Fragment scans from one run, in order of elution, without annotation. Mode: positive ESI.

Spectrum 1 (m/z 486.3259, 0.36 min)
masses: [59.052, 89.063, 101.070, 117.052, 126.017, 133.091, 140.066, 147.105, 161.086, 161.117, 176.062, 177.114, 184.090, 195.064, 226.100, 235.157, 240.120, 254.818, 272.087, 291.122, 292.125, 338.209, 355.167, 355.206, 404.058, 404.138, 450.116, 450.159, 450.200, 451.286, 469.294, 474.987, 477.820, 477.840, 480.659, 486.329]
heights: [3, 4, 2, 4, 2, 3, 4, 3, 2, 4, 3, 3, 4, 2, 4, 2, 4, 3, 2, 2, 3, 2, 3, 2, 4, 4, 2, 4, 4, 5, 12, 2, 6, 2, 3, 100]

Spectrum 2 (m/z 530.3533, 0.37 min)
masses: [89.061, 112.896, 114.891, 133.086, 150.973, 177.113, 191.126, 226.104, 254.140, 268.831, 292.873, 336.127, 351.236, 448.148, 481.232, 481.252, 489.226, 489.243, 492.215, 494.158, 495.227, 513.336, 519.017, 521.834, 521.857, 522.359, 524.690, 530.361]
heights: [8, 5, 3, 8, 6, 6, 4, 4, 4, 8, 4, 3, 3, 3, 4, 3, 3, 3, 3, 7, 4, 4, 5, 3, 8, 4, 3, 100]

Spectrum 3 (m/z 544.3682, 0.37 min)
masses: [59.052, 89.060, 112.896, 114.894, 117.093, 131.070, 133.086, 145.120, 166.955, 177.112, 191.127, 235.157, 249.157, 270.130, 270.827, 276.902, 290.856, 298.170, 322.895, 364.696, 451.315, 484.156, 495.240, 495.251, 495.759, 506.228, 508.174, 508.222, 511.943, 526.200, 527.347, 539.028, 544.374]
heights: [4, 7, 9, 4, 5, 4, 13, 4, 10, 7, 8, 4, 6, 3, 4, 6, 5, 11, 4, 4, 6, 7, 4, 4, 5, 26, 15, 7, 5, 6, 17, 7, 100]

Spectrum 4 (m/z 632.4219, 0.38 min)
masses: [89.061, 103.078, 129.091, 131.110, 133.088, 145.122, 147.101, 166.947, 177.110, 189.147, 191.126, 205.144, 292.876, 294.874, 323.219, 346.932, 534.814, 543.164, 550.784, 579.318, 583.312, 583.805, 599.328, 599.669, 600.002, 604.994, 605.316, 615.381, 623.928]
heights: [71, 21, 18, 18, 100, 24, 49, 25, 54, 29, 38, 23, 31, 33, 24, 24, 33, 20, 72, 23, 35, 26, 18, 82, 50, 17, 17, 27, 62]

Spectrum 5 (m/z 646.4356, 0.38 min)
masses: [89.061, 112.896, 114.893, 133.086, 136.941, 145.121, 147.104, 177.113, 189.148, 191.127, 235.153, 249.163, 270.830, 292.876, 294.875, 300.944, 302.945, 308.847, 318.920, 367.234, 381.249, 450.815, 466.955, 472.851, 548.783, 548.950, 564.932, 597.318, 614.013, 637.934, 642.842, 643.850, 644.204, 644.313, 644.788]
heights: [59, 32, 27, 84, 29, 30, 38, 57, 21, 46, 30, 21, 30, 71, 63, 33, 35, 27, 22, 22, 26, 58, 25, 22, 100, 31, 23, 48, 62, 25, 21, 27, 30, 30, 44]

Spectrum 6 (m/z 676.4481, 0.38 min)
masses: [89.061, 133.086, 136.940, 147.103, 177.112, 191.126, 215.126, 218.942, 234.916, 257.174, 300.945, 308.850, 316.920, 332.893, 385.221, 398.922, 414.897, 427.266, 471.296, 480.754, 480.926, 496.897, 512.873, 513.344, 578.740, 578.901, 594.877, 616.176, 623.357, 641.391, 643.691, 643.711, 644.026, 659.394, 667.955]
heights: [12, 15, 37, 6, 8, 8, 8, 42, 33, 13, 33, 7, 88, 12, 8, 24, 12, 7, 13, 7, 48, 52, 6, 9, 12, 100, 10, 9, 6, 45, 8, 6, 8, 26, 7]

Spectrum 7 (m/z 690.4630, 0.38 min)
masses: [89.061, 133.086, 136.939, 147.102, 166.950, 177.111, 191.127, 218.940, 229.144, 234.919, 257.175, 292.875, 294.868, 300.948, 316.921, 330.959, 399.243, 427.268, 485.307, 486.323, 510.947, 592.295, 592.769, 592.947, 641.328, 641.844, 655.405, 657.710, 658.040, 673.416, 681.975, 688.193, 690.468]
heights: [4, 6, 3, 4, 4, 4, 3, 2, 7, 3, 5, 2, 3, 4, 3, 4, 3, 8, 11, 2, 3, 2, 3, 7, 2, 3, 30, 6, 7, 13, 2, 4, 100]

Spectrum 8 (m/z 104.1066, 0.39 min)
masses: [58.066, 59.074, 60.082, 104.105]
heights: [36, 3, 48, 100]

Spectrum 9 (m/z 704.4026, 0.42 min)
masses: [133.086, 147.100, 177.112, 312.849, 316.928, 332.894, 413.253, 499.331, 606.774, 639.019, 655.350, 669.423, 672.064, 687.426, 695.970, 702.658, 704.403]
heights: [1, 1, 1, 1, 1, 1, 1, 1, 1, 1, 1, 4, 1, 2, 1, 1, 100]

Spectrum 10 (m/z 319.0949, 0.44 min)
masses: [94.931, 136.940, 138.938, 160.903, 218.943, 220.940, 221.033, 234.917, 236.916, 258.978, 274.908, 283.199, 301.212, 319.095]
heights: [5, 63, 51, 2, 13, 27, 100, 3, 16, 2, 8, 2, 4, 85]

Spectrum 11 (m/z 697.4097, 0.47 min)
masses: [311.127, 425.136, 427.140, 453.171, 688.981, 697.409]
heights: [2, 22, 1, 1, 1, 100]

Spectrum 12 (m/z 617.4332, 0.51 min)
masses: [59.052, 89.061, 103.076, 131.072, 131.108, 133.087, 145.121, 147.102, 159.138, 177.112, 189.149, 191.127, 203.161, 205.145, 221.140, 293.200, 395.266, 409.170, 425.131, 425.299, 437.297, 453.170, 600.394, 608.921, 609.418, 612.093, 613.406, 615.458, 617.433]
heights: [1, 2, 1, 1, 1, 4, 2, 2, 1, 2, 1, 1, 1, 1, 2, 1, 1, 1, 4, 1, 1, 1, 1, 7, 1, 1, 1, 1, 100]

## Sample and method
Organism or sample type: Homo sapiens
Study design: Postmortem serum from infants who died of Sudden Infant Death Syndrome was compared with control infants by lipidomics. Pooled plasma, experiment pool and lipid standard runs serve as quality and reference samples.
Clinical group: Sudden Infant Death Syndrome
Material: postmortem serum
Method: positive mode
Project: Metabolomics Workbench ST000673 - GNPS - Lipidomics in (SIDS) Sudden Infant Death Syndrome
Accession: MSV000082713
